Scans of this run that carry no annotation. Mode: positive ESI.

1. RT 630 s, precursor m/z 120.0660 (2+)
74.0608 <100>
120.0663 <10>

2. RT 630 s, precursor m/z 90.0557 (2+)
54.1259 <11>
58.9341 <10>
62.4193 <11>
70.4624 <10>
70.4674 <14>
70.4718 <13>
72.0816 <100>
73.4108 <10>
73.4953 <11>
76.6701 <10>
76.7224 <12>
76.7277 <16>
77.9376 <10>
83.8115 <12>
83.8610 <10>
86.3619 <11>
87.1738 <10>
87.8097 <11>
90.0558 <65>
96.2231 <10>
96.5237 <10>
104.8928 <10>

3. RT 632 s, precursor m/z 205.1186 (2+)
55.0551 <8>
56.0504 <5>
68.0503 <19>
82.0658 <36>
84.0815 <5>
86.0606 <5>
88.0399 <24>
100.0761 <23>
110.0605 <5>
128.0707 <60>
141.1023 <37>
142.0865 <12>
170.0808 <13>
187.1077 <100>
205.1172 <19>

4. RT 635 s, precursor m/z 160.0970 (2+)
55.0551 <9>
59.0501 <2>
60.0816 <10>
68.0502 <3>
69.0343 <2>
70.0659 <5>
79.0550 <4>
80.0501 <2>
81.0342 <2>
83.0498 <4>
97.0656 <1>
98.0606 <15>
101.0602 <10>
114.0916 <2>
116.0709 <4>
125.0596 <2>
142.0863 <34>
160.0970 <100>

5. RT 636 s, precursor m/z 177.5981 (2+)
60.0565 <12>
71.0474 <10>
74.1236 <10>
77.3206 <11>
77.3497 <11>
77.3547 <11>
86.3586 <14>
88.5469 <11>
92.9397 <10>
95.0610 <14>
96.0688 <37>
96.2218 <13>
109.0765 <68>
112.5555 <15>
114.0666 <100>
124.0875 <17>
126.1028 <20>
148.0738 <58>
156.5868 <75>
169.0849 <39>
170.0927 <43>
177.5978 <42>

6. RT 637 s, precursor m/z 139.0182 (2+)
56.9656 <100>
70.3871 <24>
70.5159 <25>
73.5507 <22>
76.7190 <21>
76.7361 <26>
76.7443 <22>
76.7812 <30>
76.7857 <22>
76.8049 <21>
77.9326 <23>
80.1526 <20>
80.2343 <29>
83.9254 <36>
86.3522 <29>
87.8169 <30>
87.8719 <25>
87.8773 <25>
92.1097 <39>
96.2132 <29>
101.5521 <26>
153.4378 <26>

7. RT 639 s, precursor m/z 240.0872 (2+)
55.0551 <13>
84.0814 <6>
85.0846 <4>
101.0602 <18>
112.0397 <24>
140.0343 <100>
181.0611 <8>
240.0881 <17>

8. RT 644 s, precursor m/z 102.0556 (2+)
56.0504 <100>
84.0451 <10>
102.0554 <19>

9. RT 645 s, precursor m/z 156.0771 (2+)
82.0532 <4>
83.0611 <16>
93.0454 <9>
95.0611 <6>
110.0718 <100>
156.0770 <39>

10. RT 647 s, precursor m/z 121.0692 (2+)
56.0505 <18>
57.0537 <62>
58.0379 <6>
74.0608 <37>
75.0641 <100>
85.0484 <4>
103.0590 <35>
121.0701 <11>

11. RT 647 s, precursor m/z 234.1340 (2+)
55.0552 <17>
56.0504 <4>
72.0816 <7>
73.0849 <4>
83.0498 <5>
84.0817 <8>
86.0608 <5>
100.0761 <8>
101.0602 <6>
112.0756 <5>
144.9932 <12>
154.0862 <4>
172.0972 <8>
188.0916 <4>
190.1076 <35>
216.0850 <4>
216.1232 <100>
217.1067 <4>
234.1333 <89>

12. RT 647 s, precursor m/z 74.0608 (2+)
56.0504 <96>
57.0344 <40>
74.0608 <100>

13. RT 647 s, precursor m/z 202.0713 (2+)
55.0187 <9>
68.0503 <16>
84.0451 <27>
86.0969 <6>
93.0705 <5>
114.0552 <19>
120.0811 <12>
142.0500 <53>
184.0607 <100>
184.0970 <16>
202.0709 <7>

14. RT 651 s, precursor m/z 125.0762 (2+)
60.0574 <60>
78.0679 <100>
89.0553 <5>
107.0659 <30>
125.0770 <9>

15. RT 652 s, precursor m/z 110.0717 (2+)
56.0504 <10>
81.0454 <4>
82.0531 <3>
83.0611 <48>
93.0453 <34>
110.0717 <100>

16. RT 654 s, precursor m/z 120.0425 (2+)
56.0504 <64>
57.0344 <5>
74.0608 <100>
84.0450 <5>
102.0555 <27>

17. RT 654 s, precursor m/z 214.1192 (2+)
70.0660 <35>
94.0656 <2>
168.0656 <3>
196.1084 <13>
214.1188 <100>

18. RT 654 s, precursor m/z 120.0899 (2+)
56.0504 <58>
57.0344 <4>
74.0608 <100>
84.0451 <5>
102.0555 <29>

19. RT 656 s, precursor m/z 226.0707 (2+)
87.0447 <26>
112.0397 <29>
140.0343 <100>
226.0705 <12>

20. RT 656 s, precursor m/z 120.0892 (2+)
56.0504 <65>
57.0344 <6>
74.0608 <100>
84.0450 <5>
102.0554 <27>

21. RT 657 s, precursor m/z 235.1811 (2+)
58.0660 <6>
86.0971 <100>
235.1806 <48>

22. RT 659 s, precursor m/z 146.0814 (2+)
55.0551 <31>
60.0818 <4>
72.0451 <3>
72.0815 <4>
77.9482 <3>
80.0505 <5>
81.0341 <18>
82.0657 <73>
83.0498 <15>
83.8816 <3>
86.0604 <6>
87.0448 <13>
87.7519 <4>
100.0762 <29>
110.0602 <15>
111.0441 <17>
128.0709 <49>
128.1068 <4>
129.0548 <12>
146.0811 <100>

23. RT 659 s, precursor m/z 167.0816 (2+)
68.0502 <7>
70.7013 <2>
73.0294 <4>
79.6685 <2>
83.2810 <3>
95.0372 <36>
95.0609 <7>
96.0451 <25>
109.0764 <26>
110.0842 <56>
118.0792 <7>
121.0842 <8>
122.0608 <12>
123.0680 <15>
123.0917 <3>
130.0497 <3>
138.1025 <11>
144.0787 <11>
145.0867 <16>
149.0233 <4>
164.1179 <3>
167.0813 <100>

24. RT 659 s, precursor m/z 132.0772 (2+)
58.0660 <4>
68.0503 <27>
69.0706 <13>
86.0607 <70>
86.0971 <100>
87.0558 <4>
90.0556 <56>
114.0916 <11>
115.0505 <5>
132.0769 <62>

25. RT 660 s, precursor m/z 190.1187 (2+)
70.0659 <50>
84.0815 <55>
113.0712 <19>
127.0867 <18>
129.1024 <20>
130.0863 <18>
147.1131 <9>
172.0602 <11>
173.0921 <100>
190.1190 <19>

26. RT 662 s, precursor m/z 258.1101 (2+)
60.0816 <8>
71.0738 <5>
86.0970 <15>
98.9846 <8>
104.1075 <100>
125.0000 <15>
184.0733 <5>
258.1103 <55>

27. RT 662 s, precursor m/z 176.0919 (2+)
67.0550 <1>
68.0503 <11>
69.0345 <4>
70.0659 <6>
73.0784 <1>
82.0658 <5>
83.1998 <1>
83.2284 <2>
84.0814 <4>
87.0444 <7>
87.1122 <1>
94.0659 <8>
98.0606 <8>
107.8842 <2>
112.0762 <19>
114.0551 <5>
116.0712 <7>
130.0864 <13>
131.7882 <1>
140.0704 <8>
158.0813 <33>
176.0918 <100>

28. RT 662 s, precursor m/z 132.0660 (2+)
68.0503 <24>
69.0707 <10>
86.0607 <53>
86.0971 <86>
87.0561 <5>
90.0556 <100>
114.0915 <7>
115.0507 <4>
132.0660 <32>

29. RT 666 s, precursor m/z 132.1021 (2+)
68.0503 <9>
69.0708 <4>
86.0607 <23>
86.0970 <60>
87.0558 <4>
90.0555 <100>

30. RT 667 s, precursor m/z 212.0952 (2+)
58.0660 <5>
59.0499 <1>
72.0815 <4>
88.0764 <1>
90.0920 <3>
123.0114 <3>
168.0679 <1>
195.0767 <1>
212.0952 <100>

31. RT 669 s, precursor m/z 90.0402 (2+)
50.6475 <95>
54.2177 <74>
57.4589 <90>
58.9355 <94>
69.8025 <80>
70.6969 <90>
77.2175 <100>
81.0040 <99>
92.4956 <91>

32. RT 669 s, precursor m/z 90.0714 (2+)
54.0975 <53>
62.8951 <59>
70.6923 <79>
70.9871 <56>
70.9965 <66>
71.0564 <72>
71.1639 <80>
74.0681 <52>
74.0729 <75>
74.1142 <100>
74.1614 <77>
74.2039 <70>
74.3404 <50>
77.2488 <54>
77.3056 <53>
77.3246 <53>
77.3297 <53>
77.3733 <67>
77.4190 <72>
77.8505 <58>
84.5899 <72>
96.2216 <65>

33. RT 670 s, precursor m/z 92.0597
71.1027 <28>
74.1631 <23>
74.1748 <24>
77.2633 <24>
86.3605 <26>
92.0597 <100>

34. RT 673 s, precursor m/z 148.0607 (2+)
70.0295 <5>
70.0660 <5>
74.0067 <14>
88.0400 <100>
120.0117 <11>
130.0867 <7>
148.0605 <13>

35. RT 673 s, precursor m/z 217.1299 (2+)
60.0565 <3>
70.0659 <33>
71.0500 <5>
72.0816 <3>
74.0245 <2>
112.0763 <2>
112.0873 <4>
113.0711 <4>
115.0869 <6>
116.0710 <5>
157.0972 <8>
158.0809 <19>
175.1203 <5>
199.1184 <2>
200.1031 <14>
217.1299 <100>

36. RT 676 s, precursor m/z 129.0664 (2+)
56.0503 <5>
83.0611 <100>
129.0660 <43>

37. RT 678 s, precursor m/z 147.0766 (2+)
56.0504 <7>
84.0451 <100>
88.0399 <13>
101.0716 <7>
123.9648 <5>
130.0501 <91>
147.0762 <13>

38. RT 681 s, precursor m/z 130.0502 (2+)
56.0504 <5>
84.0451 <100>
84.0814 <7>
130.0501 <30>

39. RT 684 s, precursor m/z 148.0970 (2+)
68.0504 <5>
70.0295 <7>
74.0067 <20>
84.0451 <26>
85.0483 <17>
86.0607 <12>
88.0400 <100>
102.0554 <9>
112.0760 <5>
120.0116 <14>
130.0500 <8>
130.0863 <18>
131.0536 <21>
148.0969 <51>

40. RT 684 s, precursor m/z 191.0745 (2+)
56.0505 <5>
84.0452 <38>
84.0816 <10>
85.0417 <7>
85.0483 <47>
102.0558 <8>
103.0589 <11>
130.0501 <45>
131.0539 <100>
145.0692 <7>
148.0604 <10>
149.0641 <25>
173.0639 <9>

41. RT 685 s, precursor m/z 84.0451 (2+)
56.0504 <42>
84.0451 <100>

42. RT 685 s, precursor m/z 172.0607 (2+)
56.0504 <5>
84.0451 <67>
102.0554 <16>
126.0551 <6>
130.0501 <100>
131.0535 <5>
144.0656 <4>
172.0606 <5>

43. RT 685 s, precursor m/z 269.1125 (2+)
56.0503 <4>
84.0815 <80>
130.0865 <100>
140.0342 <6>
269.1127 <11>

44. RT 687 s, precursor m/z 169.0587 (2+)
134.0602 <37>
151.0480 <31>
152.0321 <16>
152.0708 <100>
169.0594 <7>

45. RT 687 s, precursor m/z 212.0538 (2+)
58.0660 <42>
59.0500 <8>
72.0815 <32>
88.0764 <10>
90.0921 <23>
112.0397 <39>
123.0113 <24>
140.0344 <45>
166.0512 <5>
168.0688 <7>
194.0435 <9>
212.0552 <100>

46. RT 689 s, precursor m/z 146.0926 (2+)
60.0565 <9>
69.0343 <4>
86.0607 <31>
87.0447 <39>
104.0710 <11>
111.0555 <4>
128.0820 <8>
129.0660 <3>
146.0925 <100>

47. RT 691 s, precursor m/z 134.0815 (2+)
70.0659 <27>
70.6150 <8>
71.0500 <8>
72.0451 <90>
73.6748 <9>
76.8842 <11>
76.8891 <8>
77.0394 <8>
80.3653 <9>
84.0548 <9>
84.0602 <9>
86.3632 <10>
88.0401 <8>
88.1441 <9>
90.0557 <59>
96.2239 <10>
98.0607 <12>
107.8766 <9>
116.0709 <100>
130.2653 <8>
134.0813 <49>
153.5839 <10>

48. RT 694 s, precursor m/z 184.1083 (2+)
67.0424 <2>
68.0503 <3>
70.0661 <2>
82.0657 <2>
95.0609 <4>
97.0766 <2>
99.0920 <2>
109.0764 <23>
110.0843 <35>
111.0920 <4>
123.0919 <13>
139.0866 <3>
140.1183 <23>
184.1082 <100>

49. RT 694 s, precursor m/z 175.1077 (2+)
56.0504 <30>
68.0503 <13>
70.0660 <7>
83.0611 <39>
84.0451 <92>
85.0291 <5>
102.0555 <10>
111.0557 <29>
115.0870 <11>
129.0661 <48>
130.0500 <48>
139.0506 <7>
157.0609 <100>
158.0809 <6>

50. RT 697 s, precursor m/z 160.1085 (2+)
55.0551 <15>
56.0507 <4>
59.0502 <2>
60.0566 <4>
60.0817 <4>
70.0660 <1>
72.0816 <1>
82.0659 <2>
83.0500 <4>
98.0607 <2>
100.0763 <18>
101.0602 <29>
107.8690 <2>
114.0549 <2>
114.0919 <8>
118.0867 <4>
121.7745 <2>
125.0599 <1>
142.0860 <5>
143.0817 <1>
153.6427 <2>
160.1084 <100>

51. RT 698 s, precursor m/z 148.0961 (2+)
56.0504 <7>
84.0451 <100>
102.0554 <34>
130.0500 <37>

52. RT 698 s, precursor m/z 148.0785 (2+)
56.0504 <9>
84.0451 <100>
102.0555 <31>
130.0500 <32>

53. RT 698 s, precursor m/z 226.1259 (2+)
56.0505 <6>
67.0551 <4>
68.0584 <4>
84.0815 <79>
85.0291 <20>
85.0847 <64>
96.0450 <70>
97.0483 <16>
130.0864 <49>
131.0343 <5>
131.0901 <52>
226.1267 <100>

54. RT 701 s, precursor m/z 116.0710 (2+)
70.0659 <100>
72.0452 <18>
98.0604 <5>
116.0710 <33>

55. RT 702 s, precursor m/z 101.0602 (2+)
55.0551 <100>
59.0500 <32>
83.0498 <18>
84.0450 <5>
101.0602 <42>

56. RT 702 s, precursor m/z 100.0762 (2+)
56.0504 <100>
57.0345 <4>
72.0816 <15>
82.0658 <5>
100.0762 <54>

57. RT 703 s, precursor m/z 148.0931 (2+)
56.0503 <9>
84.0451 <100>
102.0554 <30>
130.0500 <30>

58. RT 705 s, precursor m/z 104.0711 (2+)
58.0659 <6>
69.0343 <30>
86.0607 <26>
87.0447 <100>
104.0710 <9>

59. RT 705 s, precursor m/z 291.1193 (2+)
83.0611 <19>
84.0814 <3>
95.0609 <4>
121.0764 <2>
129.0661 <6>
149.0714 <3>
153.0666 <3>
166.0742 <2>
167.0818 <5>
183.0768 <2>
195.0766 <17>
213.0869 <11>
237.0874 <2>
255.0989 <2>
273.1082 <45>
291.1186 <100>

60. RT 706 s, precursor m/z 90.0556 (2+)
61.0293 <5>
72.0452 <55>
72.0815 <15>
76.5343 <3>
76.6272 <3>
83.5316 <3>
83.6771 <3>
83.6904 <3>
83.9160 <2>
87.5814 <3>
90.0556 <100>
91.8862 <3>
96.2157 <3>
97.7830 <2>
98.2568 <2>
107.8642 <3>

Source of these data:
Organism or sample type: Homo sapiens
Instrument: Thermo Q Exactive HF hybrid Orbitrap
Clinical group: not peanut allergic (tolerant)
Material: feces
This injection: allergic infant: Tolerant 8 yrs; chromatography: HILIC; SeQuant ZIC-pHILIC (150 x 2.1 mm,5um)
Project: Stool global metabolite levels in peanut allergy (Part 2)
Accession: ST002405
